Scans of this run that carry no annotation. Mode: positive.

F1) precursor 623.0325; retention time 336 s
623.032 10000 / 540.006 7831 / 477.990 2874 / 558.017 2703 / 393.970 1773 / 455.987 1660 / 475.991 1481 / 413.977 1272 / 415.972 1041 / 541.009 1040 / 331.956 687 / 457.982 673 / 289.942 529 / 351.959 476 / 333.950 431 / 478.984 423 / 559.018 416 / 373.963 392 / 353.954 381 / 287.949 376.

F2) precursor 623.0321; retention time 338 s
623.032 10000 / 540.006 7893 / 558.016 3150 / 477.991 2922 / 393.971 1958 / 455.986 1683 / 475.992 1599 / 541.007 1003 / 415.972 969 / 331.954 958 / 413.977 938 / 289.943 629 / 351.961 615 / 457.978 532 / 478.987 454 / 395.965 414 / 287.948 412 / 333.951 387 / 559.019 372.

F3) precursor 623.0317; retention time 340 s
623.032 10000 / 540.005 8262 / 477.990 3219 / 558.016 2521 / 393.970 1698 / 475.992 1630 / 455.988 1449 / 415.970 983 / 331.955 965 / 413.976 912 / 541.008 707 / 351.960 570 / 289.942 499 / 287.948 436 / 353.953 424 / 395.965 419 / 457.983 418 / 559.018 402 / 478.994 359.

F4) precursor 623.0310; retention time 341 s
623.031 10000 / 540.006 7881 / 477.989 3308 / 558.016 2645 / 393.970 1814 / 475.993 1642 / 455.987 1563 / 413.976 1230 / 415.970 1119 / 331.953 986 / 541.007 863 / 351.960 791 / 457.985 705 / 289.941 541 / 291.939 483 / 478.992 381.

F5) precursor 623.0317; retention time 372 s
623.032 10000 / 540.006 7973 / 477.989 3022 / 558.016 2657 / 393.972 1593 / 455.988 1499 / 475.993 1452 / 541.010 1031 / 415.973 895 / 413.975 830 / 331.955 737 / 289.943 674 / 457.984 540 / 351.960 509 / 478.991 431 / 287.947 387 / 352.945 384 / 559.017 374.

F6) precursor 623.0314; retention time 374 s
623.031 10000 / 540.005 8138 / 477.990 3045 / 558.017 2550 / 475.993 1667 / 393.970 1600 / 455.988 1413 / 415.973 958 / 413.976 907 / 541.008 899 / 331.955 672 / 351.957 613 / 289.944 501 / 353.956 484 / 290.926 369.

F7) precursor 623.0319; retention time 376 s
623.032 10000 / 540.005 7770 / 477.989 2704 / 558.015 2318 / 393.971 1567 / 475.993 1513 / 455.986 1171 / 541.005 1153 / 413.975 986 / 415.971 905 / 331.953 672 / 351.960 660 / 457.981 531 / 289.942 526 / 478.987 373.

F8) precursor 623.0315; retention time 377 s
623.032 10000 / 540.006 8537 / 477.988 3552 / 558.016 2764 / 475.993 2086 / 393.972 1805 / 455.987 1599 / 413.977 1309 / 541.007 1281 / 415.972 1262 / 331.953 939 / 351.961 695 / 289.943 584 / 457.982 562 / 269.937 557 / 353.955 443 / 290.928 442 / 478.988 440 / 291.937 419 / 559.019 394.

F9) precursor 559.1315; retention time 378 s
559.132 10000 / 223.065 883 / 357.072 883 / 355.070 629 / 301.059 596 / 225.041 562 / 358.075 557 / 226.042 461 / 227.036 382.

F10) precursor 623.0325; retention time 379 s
623.032 10000 / 540.006 7798 / 477.988 2821 / 558.016 2631 / 475.994 1943 / 455.986 1622 / 393.970 1586 / 413.977 1267 / 415.972 1243 / 541.006 986 / 331.953 757 / 351.961 662 / 289.943 522 / 457.982 522 / 353.956 394 / 478.987 365 / 333.949 355.

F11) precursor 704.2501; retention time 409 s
117.091 10000 / 175.133 8481 / 108.087 4844 / 157.122 4446 / 233.174 4250 / 186.124 3811 / 467.311 3647 / 115.075 3635 / 409.266 3506 / 438.290 3486 / 389.251 3291 / 99.080 3203 / 554.369 3074 / 447.292 2810 / 87.045 2703 / 137.107 2629 / 313.197 2561 / 496.330 2520 / 291.219 2332 / 380.249 2324 / 371.238 2114 / 81.031 2020 / 473.987 2000 / 215.147 1993 / 166.127 1709 / 505.332 1682 / 679.453 1649 / 435.288 1608.

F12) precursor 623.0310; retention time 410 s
623.032 10000 / 540.006 7808 / 477.988 3152 / 558.016 2417 / 393.971 1748 / 455.987 1548 / 475.996 1548 / 413.977 1207 / 415.972 994 / 541.008 972 / 331.953 660 / 351.959 596 / 289.943 559 / 457.982 477 / 329.959 407 / 269.937 362.

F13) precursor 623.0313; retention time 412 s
623.032 10000 / 540.005 7008 / 477.989 2683 / 558.017 2364 / 475.994 1605 / 393.970 1523 / 455.987 1189 / 413.976 975 / 541.007 883 / 415.972 845 / 331.954 698 / 351.958 498 / 287.946 429.

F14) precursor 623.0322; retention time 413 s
623.032 10000 / 540.006 7908 / 558.017 2570 / 477.989 2415 / 475.994 1738 / 393.971 1548 / 455.986 1372 / 415.973 879 / 413.977 849 / 331.954 614 / 541.011 600 / 478.988 446 / 351.961 405 / 457.982 402.

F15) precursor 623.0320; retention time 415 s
623.031 10000 / 540.005 7788 / 558.015 2587 / 477.989 2492 / 475.992 1720 / 393.969 1680 / 455.987 1405 / 413.977 1117 / 541.009 927 / 415.973 792 / 331.953 582 / 353.954 434 / 395.966 421 / 289.944 408 / 351.959 375 / 457.984 372 / 291.937 351.

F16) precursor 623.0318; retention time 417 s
623.032 10000 / 540.005 8146 / 477.988 3205 / 558.016 2466 / 475.994 1727 / 393.970 1429 / 455.987 1351 / 413.977 1157 / 415.971 1060 / 331.953 968 / 541.009 734 / 351.960 585 / 457.982 443 / 353.955 429 / 373.966 380 / 478.989 362 / 559.018 355.

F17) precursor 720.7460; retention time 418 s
720.744 10000 / 117.091 2615 / 175.133 1731 / 233.174 1277 / 157.122 949 / 115.075 923 / 108.086 906 / 496.335 896 / 467.302 760 / 583.395 753 / 186.125 743 / 215.146 740 / 525.349 587 / 99.080 566 / 166.128 495 / 81.032 478 / 195.150 471 / 518.346 457 / 554.876 452 / 409.771 449 / 447.292 449 / 273.191 439 / 313.201 437 / 547.361 435 / 438.290 432 / 137.107 425 / 699.471 413 / 679.460 393.

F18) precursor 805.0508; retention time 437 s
805.047 10000 / 175.133 4654 / 117.091 4041 / 233.176 3422 / 157.122 2286 / 99.081 2014 / 186.124 1872 / 108.087 1668 / 115.075 1565 / 215.148 1318 / 166.127 1204 / 81.032 1145 / 133.087 964 / 389.255 921 / 244.167 913 / 101.094 850 / 496.329 732 / 525.351 720 / 291.216 716 / 380.242 700 / 768.522 692 / 563.376 681 / 576.385 677 / 801.791 677 / 620.423 657 / 273.187 653 / 206.141 641 / 137.106 618.

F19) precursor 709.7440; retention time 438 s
709.737 10000 / 175.133 2020 / 117.091 1899 / 233.175 1212 / 108.086 1129 / 186.124 1050 / 99.081 1027 / 467.311 1005 / 157.122 939 / 438.287 884 / 137.106 864 / 554.371 859 / 447.293 848 / 380.245 797 / 215.146 777 / 115.075 666 / 166.129 665 / 81.032 663 / 389.254 629 / 679.460 619 / 505.335 610 / 496.330 606 / 195.150 599 / 583.391 564 / 438.790 522 / 525.354 518 / 409.266 516 / 612.418 471.

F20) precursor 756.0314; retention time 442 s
117.092 10000 / 175.133 6553 / 233.175 4636 / 108.086 4314 / 157.122 3657 / 438.286 3594 / 753.760 3474 / 215.149 2944 / 554.372 2856 / 737.503 2825 / 754.011 2622 / 409.269 2607 / 87.045 2500 / 525.349 2354 / 380.247 2341 / 137.107 2328 / 166.129 2328 / 81.032 2310 / 389.251 2310 / 753.505 2310 / 115.075 2290 / 583.392 2195 / 186.126 2023 / 621.421 1997 / 641.441 1965 / 505.339 1947 / 467.310 1896 / 496.837 1896.

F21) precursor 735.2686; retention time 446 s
117.091 10000 / 175.133 8965 / 233.174 6641 / 137.108 5200 / 166.127 4658 / 108.086 4653 / 732.005 3843 / 115.075 3784 / 186.123 3420 / 731.745 3044 / 215.148 2961 / 195.148 2913 / 554.374 2423 / 87.045 2335 / 157.122 2329 / 409.267 2269 / 429.284 2125 / 732.507 2054 / 380.248 2037 / 467.309 1851 / 438.285 1763 / 583.391 1702 / 467.812 1674 / 732.252 1630 / 291.219 1603 / 505.344 1597 / 563.380 1592 / 195.808 1459.

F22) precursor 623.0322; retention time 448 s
623.032 10000 / 540.006 7184 / 477.988 2955 / 558.015 2207 / 455.987 1398 / 475.993 1274 / 393.970 1112 / 413.977 1095 / 415.974 890 / 541.006 849 / 331.954 826 / 351.961 492 / 289.941 488 / 478.989 398 / 559.023 366.

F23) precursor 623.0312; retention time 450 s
623.032 10000 / 540.007 8348 / 477.989 2757 / 558.016 2241 / 393.971 1518 / 455.988 1498 / 475.993 1485 / 415.974 868 / 331.954 864 / 413.979 743 / 541.009 681 / 351.962 647 / 289.940 533 / 290.927 389 / 287.947 381.

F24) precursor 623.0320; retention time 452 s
623.032 10000 / 540.006 7299 / 477.989 2671 / 558.017 2255 / 455.985 1509 / 475.995 1509 / 393.971 1382 / 415.970 1265 / 541.007 958 / 413.979 826 / 331.952 740 / 351.961 536 / 289.946 511 / 457.986 490.

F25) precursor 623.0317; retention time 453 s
623.031 10000 / 540.005 8168 / 477.988 2974 / 558.014 2829 / 475.994 1825 / 393.972 1819 / 455.990 1454 / 415.972 1308 / 413.976 965 / 331.955 922 / 541.006 906 / 457.984 631 / 351.959 629 / 289.944 575 / 353.955 558 / 559.018 437 / 478.989 412 / 329.959 378 / 291.940 377.

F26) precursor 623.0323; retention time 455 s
623.033 10000 / 540.006 7514 / 477.989 2768 / 558.017 2232 / 475.994 1977 / 393.971 1717 / 455.987 1445 / 415.973 1360 / 413.978 911 / 541.012 793 / 351.957 591 / 331.953 548 / 457.980 446 / 329.957 399.

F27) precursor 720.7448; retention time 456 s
720.744 10000 / 117.091 1014 / 175.133 971 / 233.176 768 / 641.436 616 / 467.304 563 / 525.350 536 / 389.250 511 / 583.393 511 / 438.286 509 / 525.855 505 / 554.374 505 / 137.107 489 / 108.086 477 / 496.330 477 / 99.081 469 / 157.122 409 / 409.265 392 / 612.914 391 / 186.124 390 / 612.415 334 / 115.075 329 / 447.295 325 / 505.333 319 / 467.807 316 / 621.420 307 / 431.281 306 / 641.940 306.

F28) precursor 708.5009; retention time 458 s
175.134 10000 / 117.091 9219 / 525.348 7603 / 438.288 7358 / 706.235 6538 / 467.309 6484 / 706.484 6201 / 409.267 5674 / 583.395 5264 / 166.128 5005 / 554.372 4905 / 186.126 4897 / 496.334 4897 / 467.814 4526 / 612.916 4268 / 115.076 4246 / 525.854 4207 / 233.176 4138 / 679.461 4092 / 157.123 4077 / 380.247 3948 / 447.291 3879 / 641.435 3850 / 496.831 3757 / 137.108 3699 / 438.789 3699 / 706.729 3682 / 389.253 3674.

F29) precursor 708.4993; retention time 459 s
117.091 10000 / 233.175 8560 / 706.483 7847 / 525.349 7710 / 175.134 7612 / 438.287 7261 / 186.124 7148 / 467.309 7085 / 409.269 6509 / 706.732 6338 / 583.396 6270 / 496.330 5981 / 554.367 5903 / 447.295 5400 / 612.412 5229 / 108.087 5078 / 706.229 4956 / 525.853 4631 / 583.894 4348 / 115.076 4260 / 705.984 4211 / 612.917 4163 / 389.252 4033 / 99.081 3918 / 670.455 3845 / 641.436 3750 / 166.128 3660 / 380.245 3523.

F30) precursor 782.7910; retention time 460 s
782.787 10000 / 117.091 3530 / 175.134 3320 / 779.780 2323 / 779.527 2213 / 779.279 2024 / 233.177 2013 / 157.122 1644 / 108.086 1633 / 115.075 1577 / 780.033 1420 / 215.146 1339 / 87.045 1234 / 186.124 1075 / 166.127 1002 / 99.081 882 / 779.034 833 / 545.367 815 / 746.262 794 / 389.251 787 / 780.284 787 / 244.169 762 / 460.303 731 / 678.451 724 / 525.845 720 / 255.159 703 / 371.237 678 / 467.308 674.

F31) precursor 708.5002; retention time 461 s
467.309 10000 / 117.091 9565 / 706.481 9307 / 706.236 8809 / 438.290 7695 / 409.267 7515 / 583.391 7188 / 554.371 7065 / 186.124 7056 / 175.133 6973 / 496.331 6646 / 525.350 6523 / 670.455 5894 / 233.176 5864 / 496.829 5732 / 612.415 5571 / 380.246 5537 / 705.978 5112 / 447.290 5083 / 641.434 5024 / 137.107 4641 / 108.086 4463 / 389.251 4419 / 409.769 4304 / 81.032 4038 / 115.076 4011 / 699.480 3843 / 583.893 3806.

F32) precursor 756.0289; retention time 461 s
175.134 10000 / 117.090 9629 / 754.016 7969 / 525.350 7480 / 754.263 6831 / 438.291 6763 / 753.760 6543 / 215.144 5918 / 554.376 5430 / 753.507 5151 / 380.249 4895 / 115.076 4883 / 99.081 4814 / 233.173 4814 / 409.267 4536 / 670.453 4512 / 641.436 4490 / 157.124 4409 / 467.306 4363 / 737.500 4351 / 612.412 4338 / 186.123 4326 / 754.513 4316 / 460.301 4224 / 670.963 4224 / 108.087 4165 / 591.390 3887 / 525.853 3875.

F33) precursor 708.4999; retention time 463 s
706.236 10000 / 496.330 8760 / 438.289 8184 / 117.091 8052 / 409.267 7739 / 583.392 7661 / 467.313 7563 / 186.124 7451 / 706.485 7148 / 525.354 7104 / 175.133 7056 / 380.247 6929 / 554.366 6582 / 705.981 5942 / 706.735 5688 / 233.176 5586 / 108.086 4792 / 612.413 4785 / 429.284 4775 / 496.829 4727 / 447.293 4514 / 467.808 4431 / 389.250 4346 / 583.893 4277 / 641.936 4246 / 670.454 3857 / 641.436 3796 / 115.076 3713.

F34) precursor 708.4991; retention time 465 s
117.092 10000 / 175.133 8892 / 496.332 8745 / 706.233 8501 / 438.288 7544 / 583.394 7183 / 641.436 7158 / 467.310 6494 / 525.349 6162 / 380.245 6099 / 409.268 6035 / 554.374 5952 / 706.485 5952 / 389.248 5635 / 705.983 5620 / 612.414 5601 / 233.177 5386 / 706.735 5117 / 496.831 4949 / 447.295 4717 / 583.899 4636 / 108.086 4502 / 554.876 4373 / 186.124 4214 / 467.812 4143 / 505.336 4062 / 438.792 3999 / 99.082 3911.

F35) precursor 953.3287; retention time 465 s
953.328 10000 / 496.330 878 / 525.352 862 / 175.134 826 / 438.286 812 / 117.091 746 / 233.175 673 / 157.122 671 / 467.309 637 / 186.124 575 / 641.436 570 / 409.265 546 / 699.479 546 / 583.390 540 / 99.081 516 / 380.247 499 / 853.593 471 / 496.830 450 / 554.372 441 / 612.415 436 / 583.891 434 / 554.876 430 / 728.495 416 / 505.335 391 / 525.850 386 / 447.292 385 / 911.633 383 / 670.959 378.

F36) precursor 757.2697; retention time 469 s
757.268 10000 / 175.134 526 / 117.092 467 / 583.394 363 / 233.175 355 / 99.081 336 / 115.075 319 / 612.414 316 / 670.961 302 / 496.330 301 / 754.016 290 / 438.288 281 / 525.353 276 / 409.266 252 / 754.260 246 / 554.370 244 / 554.873 243 / 186.124 239 / 737.497 230 / 467.316 219 / 157.122 211 / 754.514 209 / 699.478 205 / 108.087 203 / 670.459 203 / 525.854 200 / 753.763 196 / 447.292 195.

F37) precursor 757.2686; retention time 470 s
757.268 10000 / 754.014 411 / 117.091 406 / 496.332 330 / 175.133 309 / 409.267 280 / 99.081 273 / 380.245 267 / 754.270 263 / 438.289 259 / 753.764 252 / 233.174 238 / 612.412 231 / 157.123 226 / 115.075 221 / 467.810 216 / 186.124 202 / 670.453 200 / 460.302 199 / 313.199 194 / 475.310 187 / 525.348 184 / 447.293 184 / 620.411 181 / 699.977 179 / 505.332 174 / 679.460 172 / 504.326 170.

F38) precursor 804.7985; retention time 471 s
804.799 10000 / 117.091 697 / 99.081 582 / 801.790 581 / 175.134 490 / 233.176 464 / 801.546 428 / 380.249 393 / 801.291 392 / 438.289 384 / 525.854 370 / 699.489 358 / 467.308 334 / 670.459 326 / 504.329 321 / 108.086 305 / 583.393 305 / 81.032 303 / 503.995 296 / 729.002 295 / 783.033 289 / 737.502 287 / 554.374 285 / 87.045 279 / 525.349 278 / 802.040 278 / 803.216 276 / 554.877 267.

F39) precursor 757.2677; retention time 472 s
757.268 10000 / 175.132 557 / 117.091 500 / 157.122 404 / 438.291 322 / 233.176 320 / 496.330 316 / 583.391 312 / 753.764 289 / 612.415 254 / 754.014 254 / 525.351 228 / 496.832 220 / 99.080 216 / 612.920 206 / 620.410 201 / 409.267 199 / 186.125 198 / 447.296 196 / 670.454 195 / 591.388 191 / 641.941 191 / 737.499 191 / 583.897 190 / 525.851 186 / 754.512 177 / 371.241 177 / 380.244 176.

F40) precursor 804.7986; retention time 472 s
804.797 10000 / 117.092 739 / 175.133 732 / 157.123 633 / 801.794 632 / 233.174 612 / 801.543 511 / 801.287 500 / 467.308 497 / 670.454 439 / 115.076 436 / 554.374 414 / 496.334 400 / 409.271 367 / 81.031 349 / 641.435 343 / 87.045 335 / 244.166 331 / 445.952 329 / 782.530 328 / 496.829 323 / 802.047 314 / 612.418 303 / 99.081 291 / 525.351 264 / 186.124 260 / 803.048 260 / 518.341 253.

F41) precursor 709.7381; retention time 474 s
709.737 10000 / 583.392 357 / 496.328 341 / 467.308 316 / 525.352 297 / 409.268 284 / 438.289 277 / 554.373 276 / 117.092 255 / 612.411 228 / 447.294 213 / 175.134 211 / 612.919 211 / 525.855 206 / 496.830 204 / 380.244 188 / 706.488 186 / 679.462 185 / 389.251 183 / 706.733 183 / 233.175 174 / 186.124 169 / 554.872 166 / 438.790 166 / 699.474 166 / 409.769 165 / 706.232 161 / 583.893 153.

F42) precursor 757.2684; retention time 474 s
757.268 10000 / 117.092 426 / 554.373 350 / 754.270 347 / 175.133 339 / 754.012 289 / 496.329 279 / 233.175 262 / 157.123 232 / 612.411 220 / 753.767 213 / 583.391 206 / 504.329 203 / 438.288 193 / 409.266 191 / 641.934 182 / 525.347 179 / 737.503 177 / 467.310 173 / 99.081 170 / 621.413 170 / 389.251 166 / 583.899 166 / 446.284 165 / 518.343 164 / 754.517 152 / 421.271 148 / 115.075 147.

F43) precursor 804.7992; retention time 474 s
804.799 10000 / 175.133 655 / 801.541 561 / 117.092 536 / 801.293 500 / 801.793 464 / 554.378 323 / 233.174 321 / 757.504 305 / 757.266 304 / 504.326 299 / 496.331 294 / 783.033 271 / 133.088 262 / 215.146 262 / 802.048 259 / 783.282 255 / 583.391 252 / 447.292 248 / 467.306 247 / 186.122 240 / 115.076 236 / 670.463 236 / 803.220 236 / 409.267 235 / 460.300 235 / 801.041 235 / 446.284 234.

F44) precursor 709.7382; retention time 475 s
709.738 10000 / 117.091 378 / 554.373 317 / 496.329 316 / 525.352 310 / 380.247 288 / 447.293 276 / 612.921 272 / 706.234 262 / 467.311 257 / 706.484 232 / 583.395 229 / 496.836 222 / 175.133 220 / 438.289 214 / 641.429 206 / 612.414 204 / 670.454 197 / 409.267 192 / 679.465 189 / 438.791 177 / 389.252 170 / 525.852 168 / 233.176 163 / 583.896 150 / 186.124 149 / 215.146 142 / 699.973 138.

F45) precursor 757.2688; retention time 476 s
757.268 10000 / 175.133 342 / 117.091 313 / 496.334 255 / 583.396 254 / 215.145 244 / 641.430 235 / 157.121 233 / 753.765 232 / 754.266 224 / 447.294 222 / 409.268 217 / 612.917 208 / 525.854 203 / 233.175 197 / 525.348 191 / 554.368 190 / 438.288 189 / 467.314 185 / 554.877 181 / 612.413 177 / 737.497 177 / 389.253 175 / 108.086 171 / 754.013 168 / 87.046 168 / 754.517 165 / 186.123 163.

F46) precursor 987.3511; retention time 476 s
987.350 10000 / 938.652 806 / 117.090 756 / 938.315 625 / 938.989 478 / 939.316 440 / 99.081 405 / 233.173 399 / 525.356 347 / 453.297 338 / 175.132 336 / 656.946 315 / 685.466 293 / 186.124 271 / 157.124 269 / 983.346 267 / 969.667 258 / 728.498 252 / 569.381 244 / 934.001 241 / 699.981 237 / 714.984 233 / 737.510 231 / 627.916 229 / 554.875 228 / 115.076 224 / 267.178 218 / 641.439 218.

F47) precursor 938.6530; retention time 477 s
938.652 10000 / 583.395 294 / 554.371 281 / 525.351 277 / 496.330 275 / 117.091 267 / 612.413 251 / 641.434 231 / 175.133 230 / 438.289 208 / 409.265 189 / 670.454 182 / 467.310 170 / 525.855 165 / 157.122 155 / 612.913 155 / 554.876 155 / 583.900 149 / 641.935 147 / 233.174 146 / 115.077 140 / 853.583 136 / 380.247 131 / 737.502 128 / 670.961 127 / 911.625 126 / 99.081 123 / 699.977 120.

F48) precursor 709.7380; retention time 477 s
709.737 10000 / 496.331 339 / 554.374 314 / 409.265 310 / 525.352 289 / 438.288 272 / 612.415 255 / 706.235 250 / 117.091 248 / 583.393 247 / 467.307 243 / 380.245 210 / 706.733 207 / 525.853 204 / 175.133 197 / 467.812 184 / 186.124 184 / 641.436 181 / 438.790 181 / 496.832 180 / 505.334 179 / 554.870 177 / 706.485 177 / 621.419 171 / 670.457 159 / 583.894 154 / 679.461 147 / 389.251 146.

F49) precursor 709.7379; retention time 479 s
709.737 10000 / 438.289 356 / 467.310 302 / 554.372 267 / 117.090 253 / 583.897 243 / 380.243 242 / 525.354 241 / 496.332 214 / 447.293 206 / 583.391 195 / 409.268 193 / 641.431 192 / 612.413 190 / 706.235 182 / 554.873 181 / 706.482 176 / 706.735 174 / 496.833 174 / 175.133 169 / 670.957 169 / 467.810 161 / 525.851 160 / 186.124 158 / 505.337 147 / 679.466 147 / 233.174 140 / 670.454 133.

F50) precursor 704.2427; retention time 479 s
409.269 10000 / 467.308 8242 / 438.287 8145 / 380.248 7544 / 496.332 7002 / 117.091 6963 / 186.126 6948 / 525.353 6572 / 415.939 6440 / 473.982 6260 / 435.287 6138 / 447.294 5933 / 612.414 5669 / 454.969 5498 / 371.242 5254 / 389.254 5146 / 554.373 5122 / 175.133 4900 / 396.928 4592 / 493.332 4539 / 467.811 4526 / 670.455 4429 / 496.833 4297 / 583.392 4272 / 641.437 4128 / 416.272 4011 / 525.851 3992 / 474.316 3977.

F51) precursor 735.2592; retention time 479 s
735.255 10000 / 731.751 2065 / 732.001 2014 / 117.091 1539 / 732.249 1378 / 732.506 963 / 438.286 940 / 175.133 885 / 496.331 881 / 186.124 806 / 108.087 746 / 115.075 742 / 233.175 715 / 525.347 715 / 137.107 699 / 99.080 676 / 554.375 666 / 438.787 658 / 720.742 632 / 215.148 626 / 380.250 621 / 460.302 587 / 487.321 587 / 467.309 577 / 728.498 564 / 291.219 519 / 679.464 478 / 612.409 466.

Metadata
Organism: Escherichia coli
MS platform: impact HD
Extract: methanol-water (4:1)
Genotype: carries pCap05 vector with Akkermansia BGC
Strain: BL21
Project: Akkermansia muciniphila BGC cloned vector
Tags: Gut microbiome, Akkermansia muciniphila
